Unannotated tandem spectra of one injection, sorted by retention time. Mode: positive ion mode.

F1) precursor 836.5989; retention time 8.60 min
[184.073, 10000]
[256.969, 1111]
[262.093, 1093]
[477.311, 1130]
[548.348, 1337]
[649.521, 1262]
[718.516, 1658]
[723.493, 1299]
[782.552, 1111]
[800.602, 1187]
[818.375, 1205]
[832.699, 1299]
[833.705, 1168]
[836.603, 2581]

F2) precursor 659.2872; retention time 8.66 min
[149.015, 1445]
[184.073, 2129]
[225.252, 1406]
[324.200, 1312]
[325.207, 1198]
[338.020, 1312]
[439.199, 1236]
[495.270, 1046]
[516.374, 1160]
[591.766, 1064]
[607.382, 2339]
[639.396, 1064]
[657.361, 1160]
[659.285, 10000]

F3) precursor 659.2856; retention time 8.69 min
[123.116, 1907]
[124.999, 1469]
[184.074, 5205]
[196.036, 1572]
[209.134, 1521]
[350.174, 1547]
[426.315, 1572]
[439.195, 1830]
[495.271, 1598]
[544.301, 1443]
[551.319, 2345]
[643.938, 1700]
[656.789, 1598]
[659.289, 10000]

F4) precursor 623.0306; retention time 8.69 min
[175.136, 3054]
[264.269, 5574]
[272.233, 1905]
[291.928, 1877]
[325.200, 2129]
[368.354, 2858]
[373.970, 2745]
[393.956, 2016]
[416.954, 1933]
[455.985, 2996]
[475.996, 3361]
[540.006, 5992]
[558.022, 2101]
[623.033, 10000]

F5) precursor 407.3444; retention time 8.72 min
[101.969, 1294]
[125.003, 998]
[149.044, 1017]
[155.084, 1331]
[161.130, 998]
[182.090, 2717]
[184.075, 4380]
[185.072, 1035]
[193.141, 1017]
[195.091, 1368]
[211.082, 1017]
[265.286, 1257]
[322.310, 1127]
[407.341, 10000]

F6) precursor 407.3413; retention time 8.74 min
[47.054, 887]
[95.084, 707]
[175.020, 1013]
[182.089, 1248]
[183.088, 1054]
[184.072, 2330]
[185.082, 1345]
[195.088, 721]
[224.133, 777]
[237.137, 818]
[265.254, 707]
[387.343, 749]
[405.328, 860]
[407.342, 10000]

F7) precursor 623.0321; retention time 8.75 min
[102.090, 4564]
[106.044, 4001]
[247.924, 3875]
[264.268, 10000]
[265.268, 5249]
[324.255, 4063]
[350.253, 4939]
[412.051, 4063]
[456.014, 4376]
[521.289, 5811]
[540.002, 6251]
[558.015, 6500]
[574.497, 4001]
[623.034, 7751]

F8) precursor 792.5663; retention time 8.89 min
[95.092, 873]
[184.074, 10000]
[185.079, 3218]
[216.924, 1033]
[250.180, 1718]
[279.221, 1019]
[341.359, 946]
[462.240, 873]
[505.358, 1165]
[535.431, 1019]
[536.451, 1499]
[605.549, 1455]
[735.638, 873]
[757.226, 888]

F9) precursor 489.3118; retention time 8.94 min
[97.101, 1123]
[108.055, 1229]
[111.116, 1102]
[117.957, 1165]
[184.074, 1526]
[215.127, 1313]
[267.008, 1420]
[360.214, 1080]
[360.327, 1398]
[363.174, 1208]
[373.286, 1271]
[404.320, 1440]
[481.354, 1080]
[489.314, 10000]

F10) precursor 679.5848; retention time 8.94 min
[82.066, 478]
[184.076, 608]
[242.276, 499]
[307.112, 550]
[351.286, 10000]
[352.289, 1520]
[495.265, 912]
[551.333, 1838]
[552.327, 702]
[607.388, 803]
[608.392, 854]
[626.733, 550]
[663.457, 1187]
[664.452, 499]

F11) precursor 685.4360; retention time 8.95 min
[124.998, 908]
[183.960, 563]
[184.075, 3738]
[193.194, 599]
[242.284, 1261]
[266.148, 581]
[311.005, 572]
[349.259, 817]
[409.155, 572]
[427.323, 581]
[608.399, 962]
[609.413, 563]
[627.413, 735]
[685.438, 10000]

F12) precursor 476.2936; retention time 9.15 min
[96.089, 1621]
[147.116, 1416]
[192.178, 1644]
[194.059, 1484]
[251.048, 2625]
[291.079, 2261]
[292.077, 2512]
[347.137, 10000]
[348.144, 1849]
[353.975, 1301]
[403.205, 5708]
[404.200, 2397]
[404.284, 1393]
[473.300, 1598]

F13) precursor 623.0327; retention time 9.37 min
[113.063, 2249]
[121.082, 2554]
[264.267, 7813]
[264.302, 2797]
[265.277, 2950]
[266.186, 2067]
[313.228, 2220]
[353.956, 2067]
[411.828, 1885]
[413.969, 2098]
[416.955, 1915]
[478.023, 3496]
[540.005, 3376]
[623.025, 10000]

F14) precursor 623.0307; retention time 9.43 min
[184.094, 2864]
[264.268, 6545]
[265.273, 3953]
[353.954, 3771]
[354.293, 4636]
[381.292, 2818]
[393.967, 4044]
[457.981, 4862]
[477.981, 3364]
[540.008, 6091]
[541.007, 4000]
[558.064, 3408]
[561.026, 2909]
[623.032, 10000]

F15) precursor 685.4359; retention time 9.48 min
[133.083, 1414]
[177.162, 1353]
[184.070, 1250]
[242.294, 1394]
[249.865, 1311]
[280.265, 1598]
[282.051, 1271]
[282.282, 1250]
[300.288, 1250]
[321.244, 1229]
[357.800, 1229]
[645.377, 1250]
[649.418, 1292]
[685.434, 10000]

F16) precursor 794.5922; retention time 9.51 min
[160.132, 1499]
[165.011, 1442]
[168.066, 1063]
[184.073, 10000]
[185.073, 1404]
[260.175, 1366]
[282.248, 1348]
[367.113, 1063]
[433.180, 1271]
[447.210, 1044]
[609.397, 1063]
[610.457, 1082]
[653.544, 1859]
[794.599, 1271]

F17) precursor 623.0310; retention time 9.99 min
[109.097, 2222]
[131.958, 2685]
[264.268, 10000]
[265.271, 2191]
[282.276, 3858]
[331.948, 2932]
[414.957, 2314]
[477.995, 2653]
[501.349, 2222]
[540.006, 5923]
[558.019, 2438]
[619.355, 2624]
[619.447, 2284]
[623.033, 7468]

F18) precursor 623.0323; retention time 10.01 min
[252.270, 1676]
[264.271, 8504]
[265.275, 2613]
[267.154, 2685]
[282.281, 3202]
[414.961, 2046]
[415.971, 1897]
[455.998, 2784]
[477.988, 3351]
[540.006, 5248]
[558.010, 1725]
[621.279, 1626]
[621.359, 1651]
[623.026, 10000]

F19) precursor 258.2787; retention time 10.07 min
[130.065, 2281]
[133.051, 1252]
[142.016, 1186]
[146.061, 1141]
[147.068, 4385]
[166.062, 1343]
[167.076, 1343]
[174.059, 1252]
[175.064, 10000]
[175.979, 1119]
[183.090, 1387]
[186.054, 1544]
[187.060, 1163]
[188.069, 2394]

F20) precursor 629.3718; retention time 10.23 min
[99.076, 789]
[133.097, 820]
[212.140, 880]
[223.062, 865]
[246.156, 1108]
[268.270, 1138]
[357.161, 834]
[571.471, 789]
[576.428, 1032]
[586.386, 911]
[594.372, 956]
[626.502, 941]
[626.644, 1002]
[629.370, 10000]

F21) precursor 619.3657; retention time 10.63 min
[107.087, 3074]
[218.165, 2747]
[252.048, 2827]
[264.271, 6597]
[339.243, 2664]
[393.974, 4304]
[404.125, 2458]
[475.992, 3606]
[540.009, 6680]
[559.503, 2952]
[586.567, 2788]
[616.597, 3606]
[617.484, 4426]
[619.369, 10000]

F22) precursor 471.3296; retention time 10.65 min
[142.123, 1901]
[185.083, 1259]
[199.800, 1544]
[239.152, 1354]
[255.163, 2114]
[268.087, 1259]
[280.106, 1401]
[297.278, 2114]
[420.348, 1283]
[427.256, 1544]
[463.353, 1306]
[467.260, 1663]
[469.327, 1449]
[471.331, 10000]

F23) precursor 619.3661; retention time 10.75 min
[237.136, 2383]
[247.926, 2450]
[264.269, 3826]
[268.188, 2147]
[282.279, 2281]
[289.941, 2214]
[328.035, 2047]
[331.960, 2214]
[335.204, 1913]
[455.988, 3088]
[540.011, 4194]
[558.069, 3088]
[559.531, 3423]
[619.366, 10000]

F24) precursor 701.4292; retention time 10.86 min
[124.997, 820]
[171.894, 557]
[176.105, 542]
[184.073, 4783]
[185.076, 710]
[196.150, 564]
[200.115, 535]
[264.266, 2043]
[265.267, 791]
[502.515, 520]
[605.551, 601]
[645.359, 564]
[683.553, 491]
[701.431, 10000]

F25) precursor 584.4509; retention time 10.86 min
[100.075, 1204]
[123.115, 3010]
[124.114, 6533]
[205.083, 1040]
[242.139, 3340]
[242.273, 1040]
[274.165, 1606]
[311.295, 10000]
[312.301, 3630]
[328.315, 1077]
[384.342, 1678]
[514.114, 1022]
[540.685, 1113]
[582.613, 1223]

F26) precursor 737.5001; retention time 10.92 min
[64.921, 1047]
[164.015, 999]
[184.075, 10000]
[185.077, 2242]
[381.179, 1015]
[457.390, 1047]
[606.350, 1031]
[608.437, 1113]
[623.390, 1015]
[624.385, 1505]
[680.452, 1194]
[733.980, 1031]
[735.453, 3667]
[735.563, 1211]

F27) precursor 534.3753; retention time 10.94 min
[120.081, 1225]
[123.011, 1225]
[184.073, 1135]
[262.222, 1189]
[264.263, 1549]
[270.318, 1081]
[281.298, 2649]
[282.279, 10000]
[283.288, 1081]
[299.304, 2378]
[313.250, 1117]
[316.789, 1045]
[363.795, 1207]
[471.825, 1153]

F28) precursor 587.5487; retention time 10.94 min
[123.116, 2212]
[124.110, 1600]
[138.911, 1177]
[156.133, 1647]
[199.138, 1200]
[266.979, 1294]
[274.162, 1506]
[311.297, 2729]
[313.278, 1317]
[390.263, 1388]
[429.251, 1153]
[544.038, 1530]
[585.516, 1765]
[587.555, 10000]

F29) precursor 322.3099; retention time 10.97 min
[69.988, 1035]
[97.053, 1127]
[110.059, 943]
[142.161, 980]
[194.162, 980]
[236.109, 1257]
[262.148, 721]
[265.127, 518]
[282.205, 869]
[282.312, 425]
[304.169, 703]
[322.308, 10000]

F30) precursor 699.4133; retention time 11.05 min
[125.000, 889]
[184.075, 4790]
[255.131, 844]
[255.159, 994]
[273.257, 903]
[282.275, 858]
[284.168, 844]
[309.286, 903]
[311.292, 2817]
[404.243, 994]
[484.350, 964]
[576.914, 813]
[679.494, 873]
[699.412, 10000]

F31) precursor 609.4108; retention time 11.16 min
[149.137, 3537]
[186.123, 10000]
[233.176, 4206]
[255.160, 4327]
[265.189, 3842]
[273.186, 3537]
[291.219, 3842]
[299.139, 3597]
[310.305, 3719]
[311.318, 3779]
[355.065, 5121]
[430.789, 3597]
[542.088, 4268]
[607.319, 5305]

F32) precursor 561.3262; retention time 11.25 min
[132.987, 879]
[264.267, 1398]
[282.281, 1198]
[302.805, 919]
[313.032, 879]
[328.348, 892]
[457.281, 892]
[515.322, 906]
[548.564, 1052]
[558.981, 865]
[559.380, 5298]
[559.458, 985]
[559.517, 5312]
[561.325, 10000]

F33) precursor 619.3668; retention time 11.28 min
[264.271, 3872]
[265.279, 3040]
[317.210, 2991]
[403.266, 2893]
[413.964, 3137]
[455.984, 4314]
[475.986, 3088]
[540.002, 5342]
[561.317, 2893]
[566.384, 2991]
[573.356, 4509]
[616.571, 3333]
[617.581, 4314]
[619.367, 10000]

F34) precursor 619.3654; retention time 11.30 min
[163.056, 1313]
[180.063, 1248]
[182.964, 1378]
[258.061, 2167]
[311.332, 1292]
[415.200, 1270]
[539.998, 3108]
[540.085, 1292]
[559.504, 1707]
[573.351, 1750]
[579.430, 1334]
[596.414, 1292]
[600.334, 1510]
[619.368, 10000]

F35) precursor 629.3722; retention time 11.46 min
[109.101, 779]
[158.960, 538]
[269.012, 538]
[284.242, 779]
[337.020, 550]
[357.000, 687]
[432.787, 710]
[445.236, 630]
[497.267, 825]
[541.277, 550]
[553.324, 607]
[609.500, 813]
[627.475, 584]
[629.372, 10000]

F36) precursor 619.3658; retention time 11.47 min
[123.943, 3894]
[169.016, 5420]
[264.266, 4351]
[282.282, 4580]
[340.368, 4351]
[443.146, 3816]
[478.011, 4275]
[488.336, 3970]
[540.007, 7788]
[558.024, 4426]
[591.362, 4810]
[616.538, 4656]
[616.647, 4885]
[619.366, 10000]

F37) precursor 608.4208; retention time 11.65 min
[106.969, 1050]
[131.082, 1145]
[136.075, 1088]
[203.133, 1030]
[212.175, 1069]
[216.923, 1545]
[282.272, 1126]
[300.281, 1030]
[320.223, 992]
[402.244, 1050]
[605.474, 1393]
[606.518, 1050]
[606.591, 992]
[608.419, 10000]

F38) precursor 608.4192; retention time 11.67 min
[87.043, 297]
[117.955, 361]
[191.072, 297]
[213.114, 396]
[214.099, 314]
[282.285, 302]
[308.295, 326]
[310.308, 332]
[433.220, 320]
[447.710, 343]
[495.265, 308]
[564.331, 338]
[606.490, 349]
[608.419, 10000]

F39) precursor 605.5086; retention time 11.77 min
[87.047, 3206]
[114.022, 3015]
[195.063, 3301]
[213.111, 2776]
[219.140, 2583]
[225.077, 2822]
[228.123, 2488]
[321.226, 2871]
[323.258, 10000]
[530.361, 2727]
[549.358, 3206]
[603.412, 4880]
[603.483, 2393]
[605.512, 9570]

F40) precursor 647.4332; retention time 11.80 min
[112.970, 1449]
[123.046, 1449]
[203.135, 1190]
[420.776, 1329]
[461.552, 1230]
[504.322, 1210]
[535.338, 1805]
[576.492, 2222]
[577.492, 2856]
[591.405, 1945]
[608.420, 10000]
[609.428, 5039]
[616.666, 1290]
[647.437, 4465]

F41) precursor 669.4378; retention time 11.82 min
[87.049, 1285]
[128.999, 1021]
[133.090, 1248]
[163.145, 1058]
[210.981, 1285]
[301.208, 1134]
[307.259, 983]
[311.294, 2023]
[435.733, 1021]
[592.498, 1267]
[622.029, 1305]
[649.481, 1039]
[667.578, 1323]
[669.440, 10000]

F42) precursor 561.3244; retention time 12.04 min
[87.049, 1666]
[111.114, 1389]
[133.067, 1495]
[183.071, 1389]
[339.246, 1389]
[377.183, 1367]
[413.040, 1346]
[515.309, 2820]
[532.466, 1517]
[536.345, 1389]
[542.730, 1346]
[559.385, 7822]
[559.517, 4595]
[561.323, 10000]

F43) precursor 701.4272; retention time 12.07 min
[109.103, 1886]
[124.998, 1886]
[133.086, 1766]
[157.120, 1647]
[170.165, 1707]
[174.957, 1976]
[184.074, 10000]
[419.191, 2275]
[496.970, 1677]
[577.529, 1737]
[630.426, 1707]
[641.535, 1766]
[698.462, 1737]
[701.431, 2874]

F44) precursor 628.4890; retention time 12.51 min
[221.219, 853]
[230.139, 1070]
[298.973, 820]
[357.082, 1003]
[362.841, 970]
[427.305, 1020]
[455.046, 903]
[475.289, 853]
[560.268, 1505]
[560.504, 10000]
[560.576, 1355]
[561.328, 920]
[561.505, 2257]
[582.572, 870]

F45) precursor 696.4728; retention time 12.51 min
[87.042, 1434]
[145.048, 1160]
[194.985, 1414]
[226.948, 1245]
[304.262, 1160]
[312.318, 1182]
[393.304, 1329]
[399.247, 1245]
[410.930, 1350]
[560.499, 10000]
[561.507, 4937]
[562.513, 1329]
[692.411, 1160]
[694.636, 1772]

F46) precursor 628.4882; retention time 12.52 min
[117.089, 1027]
[167.055, 1027]
[207.218, 939]
[217.120, 777]
[231.138, 748]
[232.982, 777]
[243.155, 923]
[370.327, 718]
[419.231, 865]
[437.418, 733]
[469.060, 953]
[560.499, 10000]
[561.504, 4443]
[562.510, 1144]

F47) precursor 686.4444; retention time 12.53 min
[157.120, 1552]
[166.126, 1396]
[228.886, 1263]
[229.141, 1530]
[249.130, 1420]
[355.213, 1287]
[459.380, 1175]
[545.149, 1153]
[560.502, 10000]
[560.571, 1420]
[561.501, 4678]
[563.500, 1309]
[644.417, 1263]
[683.534, 1331]

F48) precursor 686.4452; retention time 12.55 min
[157.120, 1278]
[175.099, 1096]
[224.969, 1237]
[307.220, 1156]
[390.910, 1298]
[400.241, 1156]
[560.502, 10000]
[561.503, 5396]
[589.381, 1096]
[632.574, 1096]
[646.544, 1116]
[683.526, 1136]
[683.708, 1237]
[686.443, 1257]

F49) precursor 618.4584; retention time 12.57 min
[105.072, 838]
[308.319, 705]
[319.220, 745]
[332.300, 984]
[338.346, 825]
[475.393, 825]
[488.498, 705]
[558.684, 864]
[560.498, 10000]
[561.507, 2952]
[562.497, 1077]
[562.532, 1569]
[615.575, 1237]
[616.578, 891]

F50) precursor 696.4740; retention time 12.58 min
[165.131, 870]
[226.953, 1110]
[243.289, 809]
[265.120, 1035]
[284.816, 870]
[291.208, 1035]
[311.305, 914]
[362.443, 975]
[404.995, 779]
[534.339, 795]
[560.501, 10000]
[561.503, 4214]
[562.510, 1199]
[692.458, 779]

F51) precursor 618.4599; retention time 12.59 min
[80.952, 1628]
[162.060, 1505]
[184.880, 1196]
[216.924, 1237]
[235.090, 1237]
[264.273, 1382]
[428.765, 1670]
[439.192, 1176]
[477.993, 1155]
[548.386, 1320]
[560.498, 10000]
[561.513, 2659]
[573.362, 1443]
[616.547, 1443]

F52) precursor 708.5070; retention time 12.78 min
[87.047, 1220]
[302.963, 1146]
[439.202, 1478]
[495.258, 5620]
[496.271, 4290]
[551.328, 6636]
[552.324, 5195]
[553.340, 1127]
[607.388, 10000]
[608.387, 2532]
[609.397, 1830]
[663.451, 9390]
[664.454, 2810]
[705.509, 1608]

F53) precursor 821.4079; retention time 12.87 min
[154.097, 872]
[158.097, 923]
[158.131, 1196]
[158.156, 889]
[158.959, 991]
[160.083, 1060]
[161.089, 1333]
[184.071, 1572]
[235.160, 1282]
[551.905, 940]
[636.393, 906]
[685.429, 10000]
[686.435, 6050]
[687.437, 1350]

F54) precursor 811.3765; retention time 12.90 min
[110.071, 1312]
[144.117, 1104]
[151.094, 1292]
[152.069, 1104]
[184.072, 1166]
[186.126, 1438]
[200.118, 1146]
[203.127, 1333]
[395.262, 1229]
[475.298, 1333]
[668.554, 1188]
[685.435, 10000]
[686.433, 3896]
[809.670, 1208]

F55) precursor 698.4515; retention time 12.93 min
[131.037, 5308]
[179.117, 4614]
[186.120, 4539]
[203.125, 4307]
[226.952, 4385]
[261.183, 6460]
[290.839, 3999]
[509.460, 4539]
[560.490, 6460]
[561.508, 6152]
[663.455, 10000]
[664.443, 5537]
[665.452, 6230]
[695.580, 4539]

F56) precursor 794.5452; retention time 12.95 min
[69.930, 1442]
[130.097, 3879]
[130.159, 10000]
[131.082, 1508]
[131.164, 1420]
[147.121, 1396]
[223.142, 1663]
[495.264, 1641]
[551.333, 2771]
[561.506, 1552]
[608.397, 2195]
[663.449, 4722]
[664.456, 3237]
[745.071, 1818]

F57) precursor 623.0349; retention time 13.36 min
[228.979, 5417]
[229.058, 6166]
[229.919, 5251]
[254.002, 5000]
[310.988, 4917]
[312.125, 5251]
[325.211, 4917]
[393.966, 8751]
[415.960, 5169]
[451.774, 4917]
[540.010, 10000]
[541.013, 8000]
[558.023, 5417]
[623.030, 10000]

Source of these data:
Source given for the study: Homo sapiens
Mass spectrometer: maXis
Preparation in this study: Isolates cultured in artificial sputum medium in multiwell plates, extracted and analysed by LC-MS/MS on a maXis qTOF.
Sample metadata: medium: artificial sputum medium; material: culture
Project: CF Strains ASM Media
Repository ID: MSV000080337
